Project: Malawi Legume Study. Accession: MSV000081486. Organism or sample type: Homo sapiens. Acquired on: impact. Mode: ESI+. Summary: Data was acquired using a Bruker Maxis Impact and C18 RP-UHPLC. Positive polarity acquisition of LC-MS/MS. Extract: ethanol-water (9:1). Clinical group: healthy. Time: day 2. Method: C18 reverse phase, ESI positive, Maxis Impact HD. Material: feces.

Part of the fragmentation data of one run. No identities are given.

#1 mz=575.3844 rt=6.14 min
575.3851 999
573.3679 5
572.4308 8
572.3736 6
555.3017 18
537.2817 9
375.2059 8
335.0757 6
314.2827 31
313.2771 149
261.0374 7
229.2101 6
228.2073 12
227.2048 12
184.0750 11
155.0122 8

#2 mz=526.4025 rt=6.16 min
526.4030 244
524.3727 35
523.3635 54
510.3774 54
509.3754 205
228.2068 147
227.2040 999
184.0762 97

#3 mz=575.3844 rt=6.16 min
575.3845 999
573.3633 16
572.4421 10
572.3901 20
556.3043 9
555.3019 34
537.2950 19
401.2909 17
375.2043 13
335.0816 13
314.2809 56
313.2773 291
229.2147 13
228.2028 22
227.1994 10
184.0742 32
173.0243 10
155.0125 28
140.0757 10
98.9865 9

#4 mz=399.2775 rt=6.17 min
399.2774 999
397.3811 9
397.3421 8
397.3150 9
382.3488 7
380.3553 8
341.2697 40
339.2636 13
313.2802 20
308.2995 10
296.2968 5
283.2678 149
258.2582 8
255.2312 7
240.9591 5
144.1038 15
123.1166 6
121.0999 7
85.0293 162
81.0687 8

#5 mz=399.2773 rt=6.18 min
399.2772 999
397.3903 9
397.3156 17
397.2672 10
341.2726 43
313.2772 13
284.2763 11
283.2683 253
283.2312 11
239.2433 27
144.1027 26
135.1195 11
86.0326 14
85.0291 292

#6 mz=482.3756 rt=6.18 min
480.3141 519
465.3495 84
463.3091 63
462.3024 173
419.2539 40
341.2965 53
340.2982 190
339.2943 999
309.3054 55
308.2991 113
265.2551 61
228.2051 141
227.2039 695
216.0653 57
155.0116 50

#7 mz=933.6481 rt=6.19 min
519.3328 51
518.3271 98
498.3514 43
497.3492 244
496.3479 999
478.3399 33
459.2491 44
438.3081 39
184.0755 365

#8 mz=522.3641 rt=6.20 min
522.3638 999
519.3353 32
504.3535 35
339.2953 18
185.0801 28
184.0762 595
125.0013 56
104.1081 202
86.0972 21

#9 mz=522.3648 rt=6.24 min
522.3646 999
504.3539 37
339.2972 17
185.0789 32
184.0764 538
125.0015 53
104.1082 195
86.0973 19

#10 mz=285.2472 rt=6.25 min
285.2475 999
275.9931 15
269.3146 13
268.3043 113
267.8074 16
267.3072 24
267.2826 25
266.2888 52
266.2569 18
251.1900 16
250.2527 15
248.2489 12
242.2703 14
229.2171 26
213.9557 17
211.2101 43
191.1736 15
190.9649 13
184.0748 27
168.1087 13
159.1439 18
153.1286 13
151.1423 14
137.1361 22
131.1097 23
125.0999 16
123.1195 20
115.0291 13
109.1033 16
102.0999 17
97.1054 21
96.0944 13
95.0876 94
85.1022 48
82.0760 13
81.0739 46

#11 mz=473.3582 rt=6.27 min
473.3512 32
377.2307 53
359.2161 36
342.7505 38
323.2342 71
322.7339 399
322.2321 999
303.1898 103
223.0521 99
217.1321 82
149.0138 33
121.0357 48
112.0300 135

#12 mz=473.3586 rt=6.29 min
359.2198 40
342.7440 40
323.2351 68
322.7349 351
322.2321 999
303.1911 67
299.2613 32
223.0522 99
217.1304 130
112.0301 110

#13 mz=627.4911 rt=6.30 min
624.0440 37
473.3579 44
326.2445 200
325.2406 999
324.2659 42
323.2620 150
322.7316 37
322.2324 68
217.1307 32

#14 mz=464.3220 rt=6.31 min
464.3217 999
462.2999 46
447.3202 19
446.3068 68
419.2548 19
390.2838 55
327.2921 125
325.2789 24
311.3164 44
310.3159 187
294.3194 18
293.3089 142
292.3056 598
198.0555 43
173.0269 22
155.0155 21
142.0287 46
93.0704 18
84.0858 20

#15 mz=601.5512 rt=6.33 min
284.2717 205
283.2683 999
266.2607 49
265.2571 235
247.2463 105
153.1300 32
149.1350 33
139.1138 30
135.1186 34

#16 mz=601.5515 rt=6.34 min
284.2718 208
283.2682 999
266.2601 43
265.2573 226
247.2463 96
149.1348 30

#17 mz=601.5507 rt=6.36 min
284.2711 197
283.2677 999
266.2608 40
265.2572 228
247.2454 92

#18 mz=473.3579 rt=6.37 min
473.3530 74
377.2316 41
359.2180 81
342.7458 72
331.2345 59
323.2352 141
322.7347 465
322.2319 999
303.1892 140
285.1781 55
223.0511 48
217.1306 102
149.0131 38
131.0027 49
112.0297 55

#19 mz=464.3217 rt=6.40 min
464.3213 999
462.2989 22
450.3025 23
448.3228 21
447.3153 20
446.3065 67
391.2849 18
390.2819 51
327.2924 55
325.2799 19
311.3174 45
310.3157 157
294.3071 23
293.3063 105
292.3046 505
198.0562 17
173.0257 43
155.0109 49
142.0311 22
98.9847 16
95.0861 25

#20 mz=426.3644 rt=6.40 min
426.3647 999
424.3493 289
423.3553 13
368.2995 16
367.2881 36
310.2866 67
309.2834 313
144.1040 57
97.1035 15
85.0291 414
83.0851 17

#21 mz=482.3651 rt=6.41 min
482.3677 560
480.3528 999
342.3153 109
341.3106 458
339.2940 47
240.1050 49
184.0758 236
125.0011 143
104.1080 305
86.0970 47

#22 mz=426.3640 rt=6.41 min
426.3651 999
424.3492 222
380.3484 12
367.2904 21
310.2864 37
309.2834 275
144.1046 34
121.1030 17
109.1030 12
86.0336 17
85.0297 377

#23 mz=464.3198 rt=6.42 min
464.3213 999
447.3180 23
446.3108 112
390.2822 56
367.2751 20
367.2526 16
327.2975 59
311.3178 45
310.3161 190
294.3064 19
293.3071 107
292.3033 527
173.0240 49
155.0106 53
121.1020 19
95.0845 18
84.0834 24

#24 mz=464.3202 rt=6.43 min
464.3206 999
462.2966 13
447.3097 20
446.3105 103
423.2930 16
421.2875 25
390.2850 21
327.2951 83
311.3153 36
310.3161 148
310.2627 20
294.3069 16
293.3086 101
292.3040 416
198.0543 19
173.0207 33
155.0130 33
142.0298 32
97.1008 18
95.0873 24

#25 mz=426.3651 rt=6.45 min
426.3644 999
424.7956 21
424.3487 268
423.3679 11
368.2882 12
367.2910 30
310.2862 24
309.2839 257
307.3147 16
269.1745 12
144.1032 33
121.1009 13
121.0641 11
109.1028 11
86.0328 14
85.0289 329
83.0865 11

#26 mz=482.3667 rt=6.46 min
482.3668 999
480.3517 413
342.3126 121
341.3098 481
339.2956 37
310.3152 20
240.1039 24
184.0755 263
181.0291 23
125.0013 114
105.1123 26
104.1081 416
86.0983 49

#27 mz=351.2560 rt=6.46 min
351.2553 999
349.7510 26
349.3301 25
349.2744 46
349.1899 30
333.3347 41
331.2072 7
330.2110 6
284.3014 11
263.2065 9
261.2338 17
261.2002 7
243.2167 6
240.1093 7
234.1299 7
212.1148 6
207.1818 9
188.1364 9
179.1450 26
167.0214 7
165.9213 7
165.1268 9
162.1171 6
156.1036 8
149.1300 12
145.1026 8
139.0876 6
129.0546 8
123.1163 8
109.0812 8
97.1045 12
91.0567 7

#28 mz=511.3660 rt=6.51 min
511.3660 285
492.3518 62
337.2773 60
327.2948 42
258.1138 34
185.0788 42
184.0758 999
125.0013 83
104.1080 352
86.0975 45

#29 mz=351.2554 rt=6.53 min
351.2552 999
349.3794 9
349.3241 32
349.2766 42
349.1976 12
342.0189 10
336.3372 7
336.2904 12
335.2307 10
334.2170 8
333.3293 51
325.2361 9
322.1898 8
319.3064 7
311.2030 10
307.1748 10
293.2139 17
237.2253 8
227.0648 9
224.0816 7
219.0791 7
208.1368 9
183.0742 7
182.1366 8
179.1426 11
175.1478 9
157.0284 7
151.0980 10
144.0974 8
139.0485 7
136.9305 12
135.1210 7
126.0783 7
109.0999 8
99.1195 7
87.0455 10

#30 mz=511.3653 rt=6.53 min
511.3658 315
492.3535 59
337.2792 66
327.2957 40
185.0786 66
184.0757 999
125.0010 98
104.1079 358
86.0970 46
